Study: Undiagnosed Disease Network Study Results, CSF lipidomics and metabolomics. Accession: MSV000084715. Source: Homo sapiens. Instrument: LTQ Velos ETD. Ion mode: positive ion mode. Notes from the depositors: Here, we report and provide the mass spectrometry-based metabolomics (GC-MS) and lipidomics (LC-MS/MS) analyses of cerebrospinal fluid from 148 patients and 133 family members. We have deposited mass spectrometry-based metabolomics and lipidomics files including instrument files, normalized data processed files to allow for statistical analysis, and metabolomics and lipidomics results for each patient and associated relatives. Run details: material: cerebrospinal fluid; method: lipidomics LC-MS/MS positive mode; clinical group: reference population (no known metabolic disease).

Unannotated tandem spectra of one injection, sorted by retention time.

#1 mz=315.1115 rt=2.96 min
m/z 133.0511 : 0.107 | 165.1227 : 0.119 | 177.0904 : 0.075 | 187.2165 : 0.150 | 209.1674 : 0.126 | 212.2458 : 0.077 | 217.1610 : 0.145 | 226.2102 : 0.090 | 233.1332 : 0.087 | 255.2373 : 0.313 | 257.1822 : 0.073 | 269.1128 : 0.261 | 271.0435 : 0.081 | 279.1564 : 0.096 | 283.0994 : 0.543 | 287.3120 : 0.154 | 297.2114 : 1.000 | 298.2253 : 0.139.

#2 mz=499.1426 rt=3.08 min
m/z 189.0318 : 0.150 | 198.9930 : 0.132 | 213.0088 : 0.183 | 245.0948 : 0.218 | 331.0872 : 0.049 | 387.0174 : 0.299 | 443.0802 : 1.000 | 499.1427 : 0.118.

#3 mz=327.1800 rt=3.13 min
m/z 109.0451 : 0.242 | 110.0484 : 0.156 | 262.1038 : 0.079 | 263.1070 : 0.486 | 264.1104 : 0.092 | 281.1177 : 0.079 | 308.1653 : 0.115 | 327.1786 : 1.000.

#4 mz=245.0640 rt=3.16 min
m/z 128.9539 : 0.007 | 189.0313 : 0.007 | 245.0634 : 1.000.

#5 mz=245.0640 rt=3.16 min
m/z 145.1028 : 0.054 | 159.1504 : 0.088 | 167.1655 : 0.070 | 168.9275 : 0.099 | 171.1479 : 0.074 | 172.0183 : 0.054 | 175.0635 : 0.112 | 185.1006 : 0.398 | 187.1847 : 0.132 | 188.9991 : 0.505 | 199.2355 : 0.136 | 201.2365 : 0.097 | 203.1302 : 0.170 | 213.0950 : 0.093 | 217.1587 : 0.331 | 227.1334 : 1.000 | 228.0880 : 0.077.

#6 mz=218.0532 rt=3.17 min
m/z 217.0458 : 0.112 | 217.0960 : 0.008 | 217.1208 : 0.015 | 217.1577 : 0.020 | 217.2004 : 0.031 | 217.9918 : 0.005 | 218.0122 : 0.020 | 218.0535 : 1.000 | 218.0885 : 0.009 | 218.1094 : 0.007 | 218.1174 : 0.009 | 218.1367 : 0.005 | 218.1554 : 0.009.

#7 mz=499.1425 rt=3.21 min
m/z 189.0319 : 0.223 | 198.9930 : 0.190 | 213.0087 : 0.049 | 245.0948 : 0.308 | 387.0174 : 0.306 | 443.0804 : 1.000 | 499.1428 : 0.083.

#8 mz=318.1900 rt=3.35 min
m/z 95.1081 : 0.045 | 99.1093 : 0.125 | 101.1092 : 0.049 | 109.0300 : 0.074 | 113.1307 : 0.089 | 115.0722 : 0.068 | 123.1059 : 0.036 | 125.0927 : 0.041 | 127.0600 : 0.047 | 157.0166 : 0.264 | 169.1172 : 0.079 | 241.2159 : 0.043 | 243.1443 : 0.062 | 258.1909 : 0.071 | 283.2400 : 0.055 | 299.2681 : 0.068 | 300.2367 : 0.272 | 301.1718 : 1.000.

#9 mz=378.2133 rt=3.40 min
m/z 99.0611 : 0.244 | 111.1126 : 0.116 | 113.1268 : 0.200 | 115.1005 : 0.182 | 123.0839 : 0.297 | 239.2554 : 0.153 | 248.2003 : 0.182 | 290.3412 : 0.156 | 301.1745 : 0.105 | 315.2195 : 0.141 | 318.2187 : 0.174 | 320.1864 : 0.093 | 332.2221 : 0.096 | 342.3586 : 0.138 | 343.2507 : 0.224 | 346.3945 : 0.303 | 360.2317 : 1.000 | 361.0959 : 0.716.

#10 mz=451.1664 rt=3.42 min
m/z 331.2215 : 0.032 | 377.1180 : 0.027 | 387.1978 : 0.505 | 391.1931 : 0.028 | 395.1020 : 1.000 | 433.1645 : 0.554.

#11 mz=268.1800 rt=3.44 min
m/z 124.0986 : 0.088 | 153.1036 : 0.063 | 169.0719 : 0.124 | 170.1096 : 0.203 | 178.1175 : 0.056 | 181.2176 : 0.048 | 184.1859 : 0.046 | 204.1928 : 0.073 | 208.2013 : 0.183 | 210.0982 : 0.125 | 212.1539 : 0.312 | 222.2619 : 0.067 | 225.2112 : 0.052 | 227.2410 : 0.103 | 236.1934 : 0.118 | 240.2646 : 0.099 | 250.2407 : 1.000 | 251.2959 : 0.306.

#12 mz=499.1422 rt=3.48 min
m/z 189.0319 : 0.260 | 198.9930 : 0.213 | 245.0948 : 0.342 | 361.2363 : 0.080 | 387.0174 : 0.318 | 443.0805 : 1.000 | 499.1433 : 0.082.

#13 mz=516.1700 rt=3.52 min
m/z 378.2390 : 0.036 | 386.0247 : 0.026 | 401.2597 : 0.023 | 403.9987 : 0.027 | 431.1817 : 0.021 | 437.1627 : 0.021 | 456.2440 : 0.051 | 457.1877 : 0.055 | 458.3266 : 0.033 | 471.2853 : 0.036 | 481.3602 : 0.058 | 484.4379 : 0.025 | 498.5818 : 0.208 | 499.2193 : 1.000 | 510.8789 : 0.039.

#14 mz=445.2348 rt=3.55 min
m/z 271.2304 : 0.096 | 313.2000 : 0.040 | 357.2172 : 0.026 | 385.1651 : 0.052 | 387.1951 : 0.025 | 389.2878 : 0.026 | 399.3272 : 0.044 | 427.3077 : 0.410 | 428.3628 : 1.000 | 429.2380 : 0.104 | 436.9069 : 0.022.

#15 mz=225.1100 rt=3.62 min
m/z 54.9574 : 0.647 | 81.0718 : 0.938 | 97.0414 : 0.112 | 99.0706 : 0.251 | 107.0951 : 0.083 | 109.1269 : 0.121 | 111.0838 : 0.076 | 123.1600 : 0.046 | 125.0496 : 0.132 | 135.0903 : 0.069 | 137.0781 : 0.053 | 153.0582 : 1.000 | 166.1929 : 0.048 | 179.1182 : 0.108 | 183.0320 : 0.060 | 189.2451 : 0.050 | 197.0772 : 0.046 | 207.0729 : 0.487.

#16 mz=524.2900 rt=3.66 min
m/z 444.3110 : 1.000 | 452.8320 : 0.035 | 464.1620 : 0.048 | 465.2318 : 0.036 | 466.1331 : 0.033 | 506.5513 : 0.137 | 507.1638 : 0.210 | 515.8650 : 0.259.

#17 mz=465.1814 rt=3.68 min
m/z 331.1597 : 0.039 | 377.1124 : 0.028 | 387.1931 : 0.640 | 408.3317 : 0.036 | 409.1276 : 0.513 | 433.1624 : 1.000 | 447.2664 : 0.021.

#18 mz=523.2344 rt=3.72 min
m/z 323.1293 : 0.008 | 393.3116 : 0.016 | 405.3057 : 0.008 | 435.2443 : 0.018 | 443.2025 : 0.009 | 447.2501 : 0.009 | 463.2773 : 0.053 | 464.4791 : 0.013 | 465.2155 : 0.161 | 477.2321 : 0.008 | 479.1320 : 0.012 | 487.4360 : 0.011 | 491.3011 : 0.009 | 505.2090 : 0.075 | 506.1259 : 0.048 | 514.7718 : 0.028 | 517.0324 : 0.011 | 523.2422 : 1.000.

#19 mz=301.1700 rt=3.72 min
m/z 240.2343 : 0.290 | 241.1949 : 0.280 | 259.1335 : 0.511 | 273.2208 : 0.250 | 283.1710 : 0.485 | 283.2067 : 1.000.

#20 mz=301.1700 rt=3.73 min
m/z 127.1449 : 0.041 | 173.2104 : 0.037 | 199.0841 : 0.039 | 203.1501 : 0.042 | 209.2455 : 0.041 | 213.0871 : 0.071 | 227.1833 : 0.070 | 231.2362 : 0.054 | 241.1940 : 0.160 | 243.2135 : 0.074 | 245.1844 : 0.053 | 255.2905 : 0.150 | 257.0589 : 0.070 | 259.1698 : 0.370 | 265.2323 : 0.054 | 273.2812 : 0.186 | 283.2062 : 1.000 | 284.1613 : 0.107.

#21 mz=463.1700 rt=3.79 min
m/z 275.0089 : 0.167 | 351.0403 : 0.187 | 407.1034 : 1.000 | 463.1679 : 0.450.

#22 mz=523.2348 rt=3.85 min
m/z 367.3105 : 0.047 | 407.3165 : 0.064 | 423.3370 : 0.046 | 433.3279 : 0.048 | 435.2191 : 0.057 | 460.3961 : 0.026 | 463.2075 : 0.244 | 465.2347 : 1.000 | 467.2188 : 0.034 | 475.0934 : 0.028 | 477.4778 : 0.029 | 479.4606 : 0.044 | 488.3292 : 0.038 | 491.2526 : 0.089 | 505.4006 : 0.253 | 506.3128 : 0.199 | 514.8616 : 0.224 | 515.9868 : 0.031.

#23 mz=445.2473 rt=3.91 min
m/z 313.2691 : 0.028 | 315.2523 : 0.024 | 369.2877 : 0.024 | 384.8377 : 0.025 | 401.3737 : 0.022 | 413.3624 : 0.025 | 427.2949 : 0.680 | 428.3229 : 1.000 | 429.2270 : 0.134.

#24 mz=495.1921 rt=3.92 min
m/z 127.0159 : 0.077 | 165.0316 : 0.033 | 175.0160 : 0.022 | 179.0474 : 0.080 | 181.0267 : 0.257 | 195.0425 : 0.298 | 209.0581 : 0.056 | 227.0478 : 0.043 | 239.0478 : 0.020 | 245.0944 : 0.028 | 257.0582 : 0.030 | 283.1103 : 0.154 | 313.1211 : 0.446 | 339.1731 : 0.024 | 369.1840 : 0.826 | 383.0666 : 0.064 | 439.1295 : 1.000 | 495.1909 : 0.750.

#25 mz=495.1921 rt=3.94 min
m/z 369.1902 : 0.131 | 439.1219 : 1.000.

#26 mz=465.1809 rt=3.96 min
m/z 331.1510 : 0.036 | 377.1242 : 0.024 | 387.1911 : 0.634 | 408.3396 : 0.036 | 409.1392 : 0.454 | 433.1751 : 1.000 | 433.8866 : 0.020.

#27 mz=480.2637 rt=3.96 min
m/z 119.0267 : 0.070 | 133.0864 : 0.088 | 164.0458 : 0.069 | 180.0415 : 0.117 | 194.0598 : 0.075 | 195.0421 : 0.160 | 275.0066 : 0.082 | 291.2280 : 0.078 | 313.1219 : 0.159 | 341.7935 : 0.118 | 363.4052 : 0.069 | 369.1841 : 0.314 | 401.2120 : 0.081 | 402.9639 : 0.069 | 407.1034 : 0.684 | 424.1297 : 0.478 | 443.5389 : 0.065 | 463.1662 : 1.000.

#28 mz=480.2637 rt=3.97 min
m/z 400.3171 : 0.375 | 407.1387 : 0.023 | 408.9961 : 0.033 | 420.3586 : 0.021 | 424.0988 : 0.146 | 425.1935 : 0.038 | 445.3282 : 0.020 | 462.4278 : 0.104 | 463.1679 : 1.000 | 464.2206 : 0.045 | 471.9190 : 0.290 | 474.5758 : 0.021.

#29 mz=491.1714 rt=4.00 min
m/z 393.0805 : 0.178 | 435.0913 : 0.292 | 448.3192 : 0.054 | 449.1625 : 1.000 | 473.3133 : 0.053 | 474.2207 : 0.027.

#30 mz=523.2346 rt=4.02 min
m/z 321.2252 : 0.021 | 363.1468 : 0.022 | 407.2981 : 0.035 | 435.1799 : 0.032 | 449.4395 : 0.044 | 452.7940 : 0.038 | 460.4984 : 0.028 | 463.2511 : 0.112 | 465.1898 : 1.000 | 465.8221 : 0.063 | 469.2917 : 0.021 | 481.2693 : 0.025 | 487.2830 : 0.046 | 488.3378 : 0.034 | 503.3897 : 0.031 | 505.3111 : 0.125 | 506.3075 : 0.292 | 515.0335 : 0.050.

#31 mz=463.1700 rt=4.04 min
m/z 275.0091 : 0.144 | 351.0407 : 0.193 | 407.1036 : 1.000 | 463.1679 : 0.442.

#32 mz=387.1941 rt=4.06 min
m/z 175.0162 : 0.123 | 231.0791 : 0.073 | 275.0692 : 0.090 | 331.1317 : 1.000 | 387.1951 : 0.114.

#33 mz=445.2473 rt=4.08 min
m/z 267.2078 : 0.027 | 313.1945 : 0.049 | 315.2302 : 0.053 | 329.2112 : 0.022 | 357.3119 : 0.021 | 369.3638 : 0.040 | 385.2408 : 0.024 | 387.2656 : 0.043 | 389.3053 : 0.028 | 403.1264 : 0.020 | 409.2864 : 0.021 | 413.2303 : 0.049 | 427.3091 : 0.517 | 428.3383 : 1.000 | 429.1566 : 0.088.

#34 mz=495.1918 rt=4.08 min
m/z 127.0159 : 0.087 | 165.0318 : 0.035 | 175.0166 : 0.020 | 179.0475 : 0.098 | 181.0267 : 0.249 | 195.0425 : 0.315 | 209.0582 : 0.060 | 227.0480 : 0.050 | 245.0947 : 0.025 | 257.0586 : 0.031 | 283.1104 : 0.152 | 313.1212 : 0.478 | 339.1730 : 0.022 | 369.1842 : 0.818 | 383.0666 : 0.058 | 439.1297 : 1.000 | 495.1916 : 0.729.

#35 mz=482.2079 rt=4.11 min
m/z 422.2802 : 0.023 | 423.3762 : 0.023 | 425.2779 : 0.029 | 440.0148 : 0.120 | 440.9853 : 0.026 | 463.3502 : 0.047 | 464.2570 : 0.090 | 465.1837 : 1.000 | 472.9732 : 0.048 | 474.2208 : 0.020.

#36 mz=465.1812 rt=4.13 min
m/z 331.1269 : 0.033 | 377.1275 : 0.025 | 387.1563 : 0.651 | 408.2945 : 0.034 | 409.1153 : 0.415 | 433.1232 : 1.000.

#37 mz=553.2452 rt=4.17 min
m/z 307.0163 : 0.031 | 367.1093 : 0.030 | 423.1970 : 0.040 | 465.1037 : 0.067 | 466.2178 : 0.030 | 479.3141 : 0.027 | 481.4377 : 0.034 | 493.2709 : 0.123 | 495.1822 : 1.000 | 505.9652 : 0.028 | 509.1478 : 0.039 | 511.2872 : 0.024 | 517.0854 : 0.027 | 521.4214 : 0.025 | 534.7800 : 0.054 | 535.3840 : 0.105 | 544.3554 : 0.058 | 545.0240 : 0.049.

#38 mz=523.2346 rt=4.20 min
m/z 291.3151 : 0.028 | 375.1655 : 0.022 | 401.2963 : 0.020 | 461.5038 : 0.026 | 462.7001 : 0.023 | 463.3106 : 0.104 | 465.2469 : 1.000 | 503.8364 : 0.020 | 505.3604 : 0.137 | 516.7706 : 0.025.

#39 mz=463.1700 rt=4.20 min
m/z 275.0090 : 0.138 | 351.0406 : 0.220 | 407.1036 : 1.000 | 463.1664 : 0.320.

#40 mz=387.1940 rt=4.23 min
m/z 175.0161 : 0.116 | 231.0790 : 0.072 | 275.0691 : 0.088 | 331.1316 : 1.000 | 387.1949 : 0.115.

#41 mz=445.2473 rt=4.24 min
m/z 191.2300 : 0.111 | 253.1527 : 0.194 | 255.1551 : 0.119 | 313.2050 : 0.222 | 333.2166 : 0.157 | 341.2169 : 0.107 | 357.1474 : 0.217 | 385.2625 : 0.175 | 387.1915 : 0.369 | 401.2360 : 0.141 | 403.1270 : 0.127 | 413.7492 : 0.218 | 417.2245 : 0.132 | 426.4429 : 0.297 | 427.3820 : 0.554 | 428.3904 : 1.000 | 429.2862 : 0.651 | 436.9110 : 0.151.

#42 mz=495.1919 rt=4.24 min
m/z 127.0159 : 0.081 | 165.0317 : 0.031 | 175.0164 : 0.022 | 179.0476 : 0.088 | 181.0268 : 0.246 | 195.0426 : 0.319 | 209.0582 : 0.059 | 227.0479 : 0.049 | 245.0948 : 0.030 | 257.0587 : 0.031 | 283.1104 : 0.154 | 313.1213 : 0.460 | 339.1727 : 0.021 | 369.1843 : 0.815 | 383.0668 : 0.059 | 439.1298 : 1.000 | 495.1922 : 0.726.

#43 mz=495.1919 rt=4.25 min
m/z 369.2207 : 0.131 | 439.1503 : 1.000 | 439.8101 : 0.029.

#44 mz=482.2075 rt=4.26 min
m/z 425.1810 : 0.023 | 440.0441 : 0.169 | 463.3907 : 0.027 | 464.2722 : 0.064 | 465.1579 : 1.000.

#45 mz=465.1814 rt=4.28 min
m/z 331.1425 : 0.035 | 377.1078 : 0.024 | 387.2321 : 0.644 | 408.3069 : 0.034 | 409.1388 : 0.548 | 433.1877 : 1.000 | 465.1762 : 0.036.

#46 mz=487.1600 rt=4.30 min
m/z 439.9578 : 0.824 | 469.2965 : 0.167 | 482.0859 : 1.000.

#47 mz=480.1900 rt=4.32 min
m/z 133.0866 : 0.033 | 179.0474 : 0.438 | 180.0403 : 0.056 | 180.0520 : 0.041 | 202.9369 : 0.022 | 351.0395 : 0.070 | 369.1839 : 0.093 | 407.1029 : 1.000 | 423.1333 : 0.143 | 424.1312 : 0.145 | 463.1659 : 0.775 | 480.1940 : 0.462.

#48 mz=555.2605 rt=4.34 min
m/z 495.1768 : 0.060 | 496.3714 : 0.078 | 497.2104 : 1.000 | 497.9444 : 0.022 | 513.3279 : 0.054 | 523.3342 : 0.024 | 537.3484 : 0.071.

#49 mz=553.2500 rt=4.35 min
m/z 465.1265 : 0.210 | 466.2141 : 0.091 | 493.3621 : 0.036 | 495.1512 : 1.000 | 535.1483 : 0.096 | 536.1565 : 0.024 | 544.2489 : 0.037 | 544.9789 : 0.075 | 553.2499 : 0.261.

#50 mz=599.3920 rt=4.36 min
m/z 159.0602 : 0.046 | 166.1083 : 0.039 | 184.1469 : 0.237 | 202.1583 : 0.032 | 216.0906 : 0.588 | 242.1556 : 0.029 | 298.1943 : 1.000 | 302.2162 : 0.275 | 324.1547 : 0.052 | 385.2726 : 0.723 | 416.2620 : 0.340 | 424.3457 : 0.035 | 467.3634 : 0.609 | 499.2973 : 0.246 | 538.5011 : 0.072 | 539.1463 : 0.096 | 557.1323 : 0.033 | 581.3076 : 0.044.

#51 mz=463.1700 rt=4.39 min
m/z 275.0089 : 0.098 | 351.0403 : 0.207 | 407.1032 : 1.000 | 463.1662 : 0.243.

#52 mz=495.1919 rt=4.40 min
m/z 127.0160 : 0.086 | 165.0317 : 0.039 | 175.0162 : 0.027 | 179.0475 : 0.083 | 181.0267 : 0.260 | 195.0425 : 0.373 | 209.0581 : 0.062 | 227.0479 : 0.050 | 245.0951 : 0.029 | 257.0582 : 0.030 | 283.1103 : 0.158 | 313.1211 : 0.470 | 339.1734 : 0.020 | 369.1841 : 0.825 | 383.0670 : 0.065 | 439.1296 : 1.000 | 495.1923 : 0.743.

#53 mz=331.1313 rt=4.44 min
m/z 83.0570 : 0.122 | 101.0793 : 0.043 | 175.0304 : 0.705 | 181.0210 : 0.062 | 227.0467 : 0.086 | 231.0807 : 0.414 | 271.1738 : 0.021 | 275.1049 : 1.000 | 313.2201 : 0.071.

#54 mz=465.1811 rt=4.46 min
m/z 331.1783 : 0.038 | 377.1473 : 0.022 | 387.2327 : 0.671 | 409.1643 : 0.266 | 433.1997 : 1.000.

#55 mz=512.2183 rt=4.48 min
m/z 341.2329 : 0.020 | 427.2247 : 0.030 | 438.3348 : 0.021 | 452.2915 : 0.022 | 454.2652 : 0.044 | 456.2757 : 0.037 | 464.1572 : 0.027 | 466.2418 : 0.065 | 467.2066 : 0.333 | 469.4444 : 0.035 | 470.2275 : 0.021 | 477.3569 : 0.046 | 480.3649 : 0.026 | 492.2621 : 0.022 | 494.2271 : 0.100 | 495.2905 : 1.000 | 504.3832 : 0.026 | 506.1283 : 0.039.

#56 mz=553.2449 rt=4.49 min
m/z 90.9731 : 0.067 | 136.8630 : 0.069 | 179.0975 : 0.054 | 202.9062 : 0.064 | 239.8888 : 0.058 | 328.2622 : 0.065 | 331.1245 : 0.074 | 367.9150 : 0.068 | 369.1825 : 0.148 | 387.0420 : 0.073 | 439.1291 : 0.454 | 495.1920 : 1.000.

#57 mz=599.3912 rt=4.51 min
m/z 159.0915 : 0.023 | 166.1479 : 0.039 | 184.1776 : 0.609 | 216.0966 : 0.280 | 298.1776 : 1.000 | 298.9088 : 0.043 | 302.1953 : 0.116 | 385.2444 : 0.240 | 459.3063 : 0.034 | 467.3583 : 0.163 | 499.3118 : 0.370 | 543.1898 : 0.031 | 581.3156 : 0.034 | 590.0162 : 0.023.

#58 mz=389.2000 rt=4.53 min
m/z 175.0157 : 0.034 | 176.0197 : 0.027 | 231.0808 : 0.023 | 232.0823 : 0.024 | 233.0834 : 0.028 | 277.0735 : 0.044 | 331.1289 : 0.026 | 332.1353 : 0.321 | 333.1371 : 1.000 | 389.1995 : 0.235.

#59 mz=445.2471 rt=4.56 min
m/z 181.1712 : 0.351 | 194.8030 : 0.217 | 247.2400 : 0.213 | 253.1067 : 0.099 | 287.0948 : 0.250 | 328.2974 : 0.242 | 345.2575 : 0.174 | 347.2641 : 0.386 | 357.3076 : 0.329 | 369.1363 : 0.495 | 375.4491 : 0.159 | 400.1428 : 0.213 | 410.5056 : 0.330 | 413.2672 : 0.587 | 427.4691 : 0.164 | 428.4257 : 0.228 | 429.0576 : 0.756 | 445.2500 : 1.000.

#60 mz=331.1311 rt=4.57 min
m/z 83.0877 : 0.115 | 101.0804 : 0.036 | 175.0150 : 0.663 | 181.0096 : 0.070 | 227.0506 : 0.086 | 231.0761 : 0.424 | 275.0665 : 1.000 | 313.1245 : 0.032.

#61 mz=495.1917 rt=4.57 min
m/z 127.0159 : 0.068 | 165.0317 : 0.070 | 179.0475 : 0.078 | 181.0267 : 0.212 | 189.0316 : 0.030 | 195.0425 : 0.626 | 209.0579 : 0.053 | 227.0479 : 0.039 | 245.0947 : 0.057 | 257.0584 : 0.027 | 283.1104 : 0.126 | 313.1212 : 0.384 | 369.1841 : 0.716 | 383.0669 : 0.061 | 439.1297 : 1.000 | 495.1923 : 0.654.

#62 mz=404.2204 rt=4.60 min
m/z 115.1286 : 0.043 | 137.0912 : 0.048 | 169.1658 : 0.080 | 199.1624 : 0.040 | 241.0303 : 0.041 | 319.1373 : 0.039 | 330.2283 : 0.148 | 341.2695 : 0.080 | 344.2128 : 0.085 | 345.2011 : 0.088 | 348.1862 : 0.051 | 349.2363 : 0.202 | 351.2730 : 0.055 | 359.2136 : 0.049 | 361.2376 : 0.049 | 369.2257 : 0.165 | 386.1849 : 0.277 | 387.2459 : 1.000.

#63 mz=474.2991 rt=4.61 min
m/z 123.1378 : 0.053 | 169.1342 : 0.084 | 283.2300 : 0.060 | 330.1876 : 0.094 | 341.1939 : 0.051 | 387.1735 : 1.000 | 392.9894 : 0.082 | 397.3983 : 0.152 | 411.1442 : 0.093 | 414.2422 : 0.079 | 416.2247 : 0.090 | 423.3354 : 0.084 | 429.3195 : 0.082 | 439.2415 : 0.348 | 455.5202 : 0.143 | 456.2940 : 0.256 | 457.2469 : 0.699 | 467.9858 : 0.271.

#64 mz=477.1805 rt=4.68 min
m/z 260.9930 : 0.110 | 289.0244 : 0.036 | 337.0247 : 0.341 | 393.0874 : 1.000 | 421.1185 : 0.183 | 449.1502 : 0.109 | 477.1819 : 0.140.

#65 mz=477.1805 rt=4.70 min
m/z 393.0683 : 0.107 | 421.1059 : 1.000 | 449.1421 : 0.047 | 459.2560 : 0.056.

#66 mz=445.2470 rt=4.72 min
m/z 279.1584 : 0.135 | 315.1999 : 0.125 | 333.2436 : 0.187 | 340.6596 : 0.231 | 357.2812 : 0.222 | 365.3979 : 0.131 | 368.1882 : 0.151 | 369.2354 : 0.132 | 385.2651 : 0.486 | 387.2119 : 0.204 | 389.1703 : 0.171 | 399.2079 : 0.124 | 402.4400 : 0.139 | 409.3898 : 0.320 | 427.2360 : 0.922 | 428.1715 : 0.375 | 429.1786 : 1.000 | 436.8148 : 0.144.

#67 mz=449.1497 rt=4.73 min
m/z 147.1174 : 0.073 | 163.0163 : 0.022 | 165.0312 : 0.032 | 260.9933 : 0.565 | 298.1289 : 0.026 | 337.0250 : 0.550 | 354.1922 : 0.195 | 355.1965 : 0.028 | 392.1477 : 0.085 | 393.0878 : 1.000 | 449.1502 : 0.758.

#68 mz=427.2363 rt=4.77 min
m/z 185.1672 : 0.340 | 195.2131 : 0.115 | 239.2060 : 0.109 | 269.2892 : 0.303 | 287.3137 : 0.157 | 295.1475 : 0.257 | 297.2762 : 0.248 | 309.1844 : 0.113 | 313.3842 : 0.134 | 315.2410 : 0.575 | 339.3797 : 0.130 | 353.3023 : 0.116 | 367.2273 : 0.373 | 369.1486 : 0.191 | 381.3918 : 0.109 | 391.2352 : 0.155 | 409.1971 : 1.000 | 410.3470 : 0.450.

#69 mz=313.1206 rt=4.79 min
m/z 83.0501 : 0.573 | 138.0746 : 0.045 | 174.9933 : 0.234 | 181.1656 : 0.022 | 182.9885 : 0.021 | 225.2101 : 0.032 | 227.0825 : 0.071 | 231.0294 : 0.026 | 239.1165 : 0.027 | 253.1298 : 0.047 | 257.0261 : 1.000 | 267.1828 : 0.045 | 271.1681 : 0.030 | 277.2716 : 0.023 | 283.0718 : 0.037 | 294.2548 : 0.024 | 295.1658 : 0.183 | 313.1187 : 0.534.

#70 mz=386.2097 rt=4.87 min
m/z 102.0995 : 0.042 | 123.1469 : 0.044 | 225.0619 : 0.032 | 257.1644 : 0.029 | 268.1162 : 0.025 | 269.1893 : 0.026 | 309.2973 : 0.045 | 311.0438 : 0.029 | 322.8524 : 0.038 | 328.3579 : 0.041 | 335.7785 : 0.044 | 340.2412 : 0.031 | 341.2147 : 0.049 | 342.1670 : 0.028 | 351.2718 : 0.084 | 354.2878 : 0.122 | 368.2874 : 0.199 | 369.1703 : 1.000.

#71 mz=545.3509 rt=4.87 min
m/z 96.0808 : 1.000 | 97.0839 : 0.198 | 121.0599 : 0.092 | 123.0412 : 0.110 | 183.0628 : 0.091 | 209.0784 : 0.176 | 211.0944 : 0.155 | 277.0804 : 0.102 | 283.1135 : 0.122 | 336.3445 : 0.099 | 339.1289 : 0.109 | 345.3910 : 0.110 | 348.0851 : 0.125 | 372.0993 : 0.109 | 425.4228 : 0.097 | 472.0771 : 0.239 | 482.5465 : 0.104 | 528.1438 : 0.178.

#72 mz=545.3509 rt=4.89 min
m/z 223.1977 : 0.142 | 357.1630 : 0.149 | 385.2473 : 0.167 | 415.2269 : 0.173 | 425.1768 : 0.174 | 457.0765 : 0.157 | 468.3320 : 0.142 | 469.3022 : 0.215 | 485.1497 : 0.583 | 487.2484 : 0.430 | 488.0948 : 0.224 | 489.0106 : 0.357 | 503.2183 : 0.233 | 510.2211 : 0.163 | 526.6201 : 0.206 | 527.2860 : 1.000 | 528.1970 : 0.648 | 539.1355 : 0.270.

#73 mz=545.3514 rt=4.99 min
m/z 357.1214 : 0.090 | 371.0700 : 0.102 | 413.1497 : 0.136 | 415.1946 : 0.193 | 423.5107 : 0.105 | 450.1346 : 0.088 | 457.2719 : 0.124 | 485.1563 : 0.533 | 487.1603 : 0.414 | 488.9795 : 1.000 | 499.2539 : 0.110 | 503.1109 : 0.147 | 509.4413 : 0.115 | 513.2047 : 0.137 | 526.3615 : 0.078 | 527.3461 : 0.552 | 528.2886 : 0.288 | 536.8411 : 0.110.

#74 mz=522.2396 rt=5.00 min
m/z 422.4086 : 0.042 | 447.8996 : 0.037 | 449.1407 : 1.000 | 462.2686 : 0.033 | 463.2599 : 0.032 | 464.2466 : 0.026 | 466.1258 : 0.150 | 467.2767 : 0.024 | 469.5188 : 0.023 | 478.1116 : 0.027 | 487.2142 : 0.027 | 504.4368 : 0.188 | 505.1977 : 0.457 | 506.0546 : 0.021 | 513.3993 : 0.027 | 516.3577 : 0.031.
